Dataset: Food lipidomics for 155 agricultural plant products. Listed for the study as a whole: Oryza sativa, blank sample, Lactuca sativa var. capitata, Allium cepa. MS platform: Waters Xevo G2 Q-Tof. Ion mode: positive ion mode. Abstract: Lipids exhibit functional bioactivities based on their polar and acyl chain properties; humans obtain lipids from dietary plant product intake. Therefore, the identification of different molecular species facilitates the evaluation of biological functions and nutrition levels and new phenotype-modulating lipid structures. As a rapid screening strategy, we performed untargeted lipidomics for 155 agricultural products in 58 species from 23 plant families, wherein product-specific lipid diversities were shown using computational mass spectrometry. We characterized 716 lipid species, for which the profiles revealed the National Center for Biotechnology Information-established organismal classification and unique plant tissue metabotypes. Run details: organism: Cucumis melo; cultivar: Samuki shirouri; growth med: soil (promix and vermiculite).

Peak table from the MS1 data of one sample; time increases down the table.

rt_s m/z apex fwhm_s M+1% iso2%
268 760.582 1.0e5 16 47 14
268 718.536 1.1e4 10 46 4
268 606.504 1.7e3 18 - -
270 907.518 5.3e5 7 73 40
270 906.513 1.0e4 12 - -
274 798.606 5.2e4 7 47 14
274 896.666 5.4e3 11 35 10
274 619.528 5.1e3 7 53 -
276 632.523 7.2e4 8 46 -
276 615.498 6.9e3 9 - -
276 748.594 3.9e3 6 51 -
278 744.552 2.9e4 7 47 14
278 824.623 3.3e3 7 - -
280 786.597 2.8e5 9 49 14
280 782.559 4.5e3 7 - -
280 844.654 4.0e3 9 35 -
280 1572.194 2.1e3 6 - -
281 774.603 5.9e3 7 50 -
281 808.580 2.0e3 7 58 -
282 538.540 2.4e3 5 - -
282 779.545 2.3e3 13 - -
285 907.519 1.5e5 7 75 43
285 569.431 4.4e4 8 40 -
285 568.425 2.2e4 10 - -
285 776.613 1.3e4 7 44 -
285 906.576 2.7e3 11 - -
289 608.523 3.3e5 8 41 10
289 591.496 3.6e4 6 38 -
289 770.569 1.4e4 8 40 12
289 650.565 1.3e4 8 35 -
289 313.273 8.7e3 10 - -
289 335.258 7.8e3 8 - -
289 613.476 6.9e3 11 - -
289 649.550 6.3e3 6 - -
289 622.539 4.4e3 10 - -
289 629.451 2.0e3 6 - -
291 816.653 2.8e4 6 50 -
291 573.485 1.1e4 9 41 9
291 838.640 2.1e3 10 - -
293 634.539 4.2e4 8 45 18
293 812.614 2.7e4 13 52 15
293 510.488 1.8e4 7 - -
293 617.510 3.5e3 9 - -
293 676.581 3.5e3 11 - -
293 782.567 2.5e3 22 - -
293 568.532 1.8e3 7 - -
295 842.596 3.7e3 13 39 -
295 762.599 3.6e3 11 38 8
295 778.631 2.1e3 7 - -
297 451.355 6.6e3 6 - -
297 903.561 2.4e3 10 68 -
297 584.523 2.2e3 10 44 -
297 599.504 2.0e3 9 50 -
298 891.528 1.6e4 5 77 40
298 842.585 2.4e3 22 59 -
299 788.615 2.1e4 13 47 17
299 924.706 1.8e3 6 80 -
300 798.645 4.2e3 9 - -
300 660.557 1.7e3 3 61 -
301 463.413 2.1e3 4 - -
302 622.538 4.6e3 4 32 -
302 430.375 2.4e3 7 - -
303 830.671 1.6e4 5 53 -
303 852.651 2.0e3 7 - -
304 663.453 4.5e4 7 46 10
304 680.479 1.3e4 6 43 18
304 722.517 8.2e3 6 34 -
304 772.585 7.6e3 7 52 19
304 593.515 4.0e3 6 48 -
304 651.566 3.0e3 7 - -
304 708.513 2.5e3 5 50 -
306 610.539 1.1e5 6 44 9
306 313.272 9.4e3 5 16 -
306 652.584 7.8e3 7 44 -
306 909.537 6.2e3 8 62 31
306 615.494 5.9e3 8 44 -
306 337.272 5.9e3 5 - -
306 638.570 3.9e3 8 38 11
307 624.555 3.3e3 8 51 -
307 551.423 2.8e3 12 - -
307 631.470 1.7e3 7 36 -
308 925.531 2.1e3 7 - -
308 499.466 1.9e3 11 - -
309 575.504 1.1e4 8 43 11
309 814.634 8.4e3 9 57 14
310 636.557 1.1e4 6 50 -
310 565.567 6.9e3 6 - -
310 850.657 3.4e3 4 49 -
311 885.552 4.8e4 5 63 21
311 654.605 7.0e3 6 34 -
311 804.648 2.9e3 4 - -
313 1547.150 1.8e3 4 - -
315 894.890 2.3e3 4 - -
315 1340.314 2.1e3 6 157 -
316 893.542 9.0e5 10 71 37
317 892.535 1.0e5 7 - -
317 637.567 4.0e3 7 - -
319 844.687 6.1e4 8 56 16
319 636.556 1.3e4 9 - -
319 798.601 1.1e4 9 46 8
319 570.441 7.7e3 17 50 -
319 907.522 6.8e3 8 85 29
319 891.528 4.5e3 10 - -
319 938.540 3.3e3 9 69 -
321 552.431 5.1e4 11 50 12
321 885.556 1.4e4 8 - -
321 597.427 2.5e3 13 - -
323 852.671 4.4e4 8 61 18
323 870.622 3.6e3 18 - -
323 786.603 3.5e3 17 - -
323 757.557 1.7e3 27 - -
325 612.554 1.1e4 5 50 -
325 953.570 4.0e3 11 - -
325 551.502 3.7e3 6 - -
327 826.677 3.5e4 11 50 -
327 668.617 7.1e3 7 - -
327 808.664 6.3e3 6 50 -
328 749.623 1.4e4 7 58 -
328 784.658 8.5e3 7 - -
328 976.737 4.0e3 9 - -
328 545.518 2.7e3 14 - -
328 875.522 1.9e3 7 - -
330 535.429 2.2e4 13 39 10
330 766.638 1.9e3 12 - -
332 852.669 1.8e4 8 59 -
332 812.617 1.3e4 8 46 -
332 860.710 6.1e3 8 - -
334 800.615 2.3e4 9 48 -
334 638.570 1.9e4 8 46 -
334 952.584 2.0e3 10 - -
336 893.541 3.2e5 8 70 39
336 892.534 3.3e4 8 - -
336 951.597 2.7e3 16 - -
336 866.684 2.0e3 12 - -
338 640.619 5.3e3 12 - -
338 551.422 2.8e3 25 - -
338 550.416 2.1e3 6 - -
340 854.684 1.5e5 7 60 15
340 872.578 8.2e3 21 - -
340 563.503 5.5e3 11 41 -
340 859.650 1.8e3 9 - -
341 840.685 6.8e3 11 - -
341 1072.772 6.0e3 5 63 27
341 1575.167 5.8e3 5 - -
341 544.527 2.9e3 5 - -
341 527.499 2.3e3 12 36 -
343 682.632 1.1e5 5 49 12
343 1044.773 6.5e3 9 72 38
343 652.624 5.0e3 6 - -
343 1002.759 3.2e3 6 27 -
343 842.655 2.9e3 9 - -
345 816.650 2.8e3 10 - -
345 554.445 2.7e3 10 - -
345 978.747 2.0e3 8 52 -
346 872.716 7.4e4 6 60 18
346 826.629 5.7e4 6 51 15
346 710.661 5.9e3 7 - -
346 756.552 5.0e3 15 - -
346 758.567 4.1e3 46 27 -
346 894.700 2.8e3 6 71 -
347 842.674 6.5e3 6 - -
347 664.585 4.3e3 6 51 9
347 780.555 1.8e3 20 - -
348 814.630 7.8e3 6 47 -
350 869.554 3.5e3 9 42 -
351 887.562 3.7e3 11 57 -
352 1052.772 6.1e3 5 66 24
352 835.633 2.0e3 6 - -
353 830.682 3.5e4 7 61 17
353 684.646 1.5e4 6 43 9
353 654.636 5.4e3 7 - -
355 517.296 7.9e3 6 22 99
356 666.636 4.8e4 7 47 -
356 696.647 1.5e4 8 - -
356 855.705 8.0e3 6 - -
356 868.681 5.3e3 16 72 -
356 1002.758 3.3e3 7 - -
358 856.699 6.2e4 8 62 -
358 798.636 1.7e4 8 53 -
358 1047.791 4.7e3 8 31 -
358 841.661 3.5e3 12 70 -
358 859.715 2.5e3 9 - -
358 839.660 2.3e3 13 - -
360 886.732 1.3e4 6 46 -
360 1046.774 5.7e3 16 - -
362 830.670 2.2e4 16 - -
362 818.680 7.0e3 10 - -
362 589.516 3.0e3 8 - -
362 516.505 1.9e3 8 - -
365 828.644 4.7e4 8 52 -
365 747.605 1.4e4 18 66 17
365 831.684 1.4e4 7 - -
365 784.648 5.9e3 14 38 11
365 824.680 4.4e3 14 - -
365 810.671 1.7e3 15 - -
368 871.569 9.6e5 7 58 18
368 668.651 2.3e4 7 47 -
368 844.699 5.2e3 10 50 28
368 648.609 5.1e3 9 - -
368 872.718 3.3e3 15 20 -
368 1458.948 2.2e3 13 101 -
368 871.301 2.1e3 10 - -
368 698.663 2.1e3 7 - -
368 1054.777 1.8e3 5 - -
370 1022.783 2.1e4 9 70 25
370 591.537 3.9e3 9 - -
370 507.475 3.0e3 24 31 -
370 688.490 1.8e3 52 - -
370 1030.785 1.7e3 9 66 -
372 832.699 8.9e4 7 55 18
372 710.662 3.5e4 7 - -
372 680.651 6.2e3 7 42 -
372 401.289 5.9e3 7 - -
372 568.425 5.8e3 13 - -
372 712.669 4.3e3 7 - -
374 782.641 1.4e4 9 60 -
374 569.432 9.9e3 15 44 -
374 1048.802 5.4e3 8 55 -
374 165.127 2.3e3 9 - -
376 854.661 1.1e4 9 55 19
376 870.695 4.1e3 13 - -
376 901.753 2.9e3 7 26 -
376 692.615 2.4e3 7 38 -
378 842.661 9.5e3 9 55 -
378 766.658 3.4e3 9 - -
378 712.493 1.8e3 27 - -
379 858.716 1.1e4 9 65 -
379 859.716 6.3e3 10 - -
379 642.601 1.9e3 8 - -
381 1030.788 6.9e3 6 61 25
381 1460.957 5.0e3 13 89 -
382 712.677 3.3e3 7 43 -
382 744.589 1.9e3 3 42 -
382 884.740 1.8e3 6 46 29
384 648.609 6.0e3 5 55 16
386 694.668 7.8e3 5 47 -
386 1024.803 6.2e3 5 66 13
389 553.438 3.6e4 18 42 8
389 552.431 1.4e4 13 - -
390 868.677 2.2e3 7 46 -
390 859.725 1.7e3 6 37 -
391 858.705 3.3e3 6 - -
392 856.678 8.8e3 7 49 -
393 829.707 3.2e3 6 50 17
394 814.669 7.4e3 5 64 14
394 694.637 2.0e3 4 - -
396 1050.823 2.8e3 6 72 -
396 873.579 2.3e3 5 - -
397 1462.974 3.8e3 12 - -
398 696.685 5.3e3 7 44 13
398 782.642 3.1e3 10 - -
399 860.733 1.3e4 4 59 15
399 1463.978 4.4e3 10 - -
399 783.641 1.8e3 3 - -
400 782.652 2.3e3 4 - -
402 536.511 4.5e3 16 - -
402 552.533 3.9e3 18 - -
402 873.578 1.8e3 17 - -
405 535.507 1.1e4 18 - -
406 720.648 5.2e3 5 54 15
406 850.611 2.9e3 5 - -
407 870.684 3.0e3 4 - -
407 670.629 1.9e3 4 30 14
410 681.631 5.6e3 5 61 -
410 682.631 2.9e3 7 - -
410 862.693 2.1e3 3 67 -
410 716.668 9.7e4 5 60 16
410 805.540 1.0e4 5 51 95
410 698.659 5.3e3 5 56 22
410 749.621 1.9e3 7 69 -
411 1466.011 1.8e3 10 - -
412 1464.986 2.4e3 11 80 44
416 864.631 1.5e4 5 56 -
416 574.555 3.1e3 4 - -
416 296.258 2.0e3 5 - -
419 864.639 1.9e3 2 - -
420 519.512 5.5e3 5 45 -
420 876.706 2.4e3 4 66 25
422 714.654 3.3e3 5 57 -
422 884.706 2.8e3 7 - -
423 654.653 6.6e3 6 52 16
423 722.663 4.6e3 5 52 -
423 792.611 1.8e3 4 55 48
424 855.515 3.8e3 7 58 103
424 792.598 1.8e3 4 - -
425 766.647 1.3e4 4 51 15
425 864.700 2.8e3 4 66 -
425 749.618 2.7e3 6 - -
426 535.428 8.9e3 7 - -
426 748.612 2.9e3 5 - -
428 812.651 9.1e4 6 60 19
428 698.584 2.4e4 5 50 -
428 795.624 1.7e4 5 33 13
428 854.689 1.7e4 6 42 14
428 853.677 1.5e4 6 - -
428 197.082 7.7e3 6 - -
428 903.523 6.8e3 5 45 -
428 901.522 5.1e3 6 59 -
428 841.684 3.1e3 4 31 -
428 787.455 2.6e3 5 - -
428 882.694 2.3e3 6 62 -
428 928.735 1.9e3 5 76 -
428 817.602 1.7e3 8 - -
429 768.661 1.1e4 7 47 16
429 789.469 1.8e3 6 - -
431 859.537 2.7e3 7 51 -
431 750.625 2.6e3 8 64 -
432 890.718 2.1e5 5 61 20
432 932.758 2.1e4 6 57 15
432 931.745 1.5e4 6 - -
432 918.748 7.6e3 7 - -
432 1006.802 3.4e3 7 82 -
432 894.730 2.3e3 7 - -
432 905.736 1.8e3 6 - -
434 895.676 4.4e3 6 64 -
434 960.767 2.6e3 7 88 -
435 602.552 2.7e3 6 - -
435 564.545 2.7e3 11 15 -
435 698.662 1.7e3 6 54 -
437 878.724 2.1e3 4 - -
437 595.481 2.8e3 8 29 9
437 535.427 9.5e3 7 - -
438 563.538 7.3e3 14 44 -
438 580.565 2.5e3 13 - -
438 981.274 2.0e3 6 71 -
438 840.704 6.0e3 6 52 19
438 594.477 4.9e3 10 - -
441 872.575 2.4e3 10 - -
442 866.719 8.7e3 6 64 19
442 465.504 2.5e3 7 34 -
443 617.563 2.9e3 2 - -
444 616.564 6.6e3 5 38 8
448 892.736 1.8e5 6 62 21
448 934.776 1.4e4 6 54 -
448 933.765 1.3e4 6 - -
448 920.771 5.2e3 8 57 -
448 749.694 4.8e3 8 - -
448 897.698 3.3e3 8 - -
448 826.770 2.7e3 8 29 -
448 767.722 2.2e3 8 - -
450 784.730 9.4e4 7 64 21
450 875.602 7.0e3 6 45 -
450 873.602 6.9e3 9 - -
450 750.697 4.3e3 6 17 -
451 854.721 7.2e3 5 48 20
452 409.385 1.9e3 6 35 -
454 704.632 7.5e3 5 61 13
454 872.575 1.7e3 31 - -
454 918.758 3.2e3 4 75 29
455 842.720 5.7e3 5 66 16
455 918.746 3.4e3 5 71 27
455 1008.839 2.0e3 14 67 -
457 581.434 1.1e4 11 53 14
457 1181.782 1.7e3 6 98 -
458 537.441 7.8e4 10 37 8
458 536.435 7.1e4 16 - -
458 535.428 1.7e4 7 - -
458 553.438 8.5e3 7 43 -
459 581.432 1.4e4 8 43 11
459 782.713 3.4e3 6 - -
459 654.610 2.6e3 10 - -
459 688.491 1.8e3 19 - -
461 868.735 2.3e5 8 61 21
461 722.714 2.3e4 6 62 -
461 687.678 3.3e3 6 - -
461 726.704 1.9e3 8 - -
463 910.774 1.9e4 9 - -
463 909.765 1.7e4 7 - -
463 873.692 2.7e3 10 - -
463 764.634 1.7e3 11 63 -
465 894.751 1.0e5 6 63 24
465 936.789 9.5e3 7 46 -
465 923.786 2.0e3 12 - -
466 935.777 8.5e3 7 - -
466 856.734 3.1e3 6 - -
469 880.711 3.8e3 7 - -
469 818.713 3.2e3 9 - -
469 994.848 2.3e3 10 - -
469 995.864 2.0e3 8 20 -
471 706.647 2.2e3 9 45 -
473 766.647 7.2e5 7 57 17
473 857.518 2.2e4 11 51 -
473 855.516 1.9e4 10 58 -
473 749.620 1.6e4 7 62 -
473 808.691 9.2e3 8 55 17
473 644.595 8.0e3 9 46 -
473 771.602 7.6e3 7 - -
473 844.735 5.1e3 8 68 16
473 794.678 4.8e3 9 63 -
473 780.668 2.7e3 7 64 -
473 151.077 2.0e3 7 - -
475 882.751 4.1e3 7 38 -
476 884.770 1.8e3 12 81 32
476 1036.870 1.7e3 9 - -
477 876.718 1.8e3 8 - -
479 870.752 1.6e5 7 63 19
479 912.792 1.8e4 5 46 18
479 911.781 1.3e4 5 - -
479 986.841 3.0e3 5 - -
479 940.797 2.9e3 9 69 -
